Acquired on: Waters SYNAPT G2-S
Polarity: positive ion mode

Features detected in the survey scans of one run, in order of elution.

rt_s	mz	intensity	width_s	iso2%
562	480.219	8.2e2	19	-
562	452.204	6.1e2	19	-
562	159.114	4.5e2	4	-
563	344.115	5.0e2	58	-
563	701.309	4.9e2	5	-
564	303.107	8.0e2	4	-
564	537.260	5.0e2	3	-
564	278.104	6.2e2	4	-
564	615.207	5.3e2	7	-
564	984.269	5.1e2	7	-
565	908.266	8.6e2	2	-
565	540.360	8.4e2	6	-
565	161.093	5.9e2	18	-
565	418.169	5.3e2	17	-
565	836.233	7.0e2	3	-
565	462.189	7.0e2	19	-
565	338.144	7.0e2	32	-
565	462.205	7.0e2	5	-
565	418.152	6.0e2	19	-
565	347.134	5.9e2	7	-
565	431.162	5.5e2	12	-
565	374.127	5.4e2	5	-
565	241.272	7.7e2	15	-
565	363.159	5.9e2	7	-
565	687.199	5.9e2	29	-
565	440.204	5.8e2	11	-
565	564.272	4.9e2	6	-
565	439.223	4.6e2	2	-
565	983.272	7.9e2	6	-
565	405.166	6.7e2	16	-
565	752.229	4.8e2	4	-
566	378.167	8.3e2	3	-
566	906.242	7.5e2	2	-
566	669.354	6.8e2	8	-
566	473.134	5.2e2	16	-
566	423.194	4.9e2	5	-
566	341.242	4.9e2	7	-
566	527.281	4.6e2	7	-
566	162.113	4.6e2	13	-
566	227.003	4.5e2	5	-
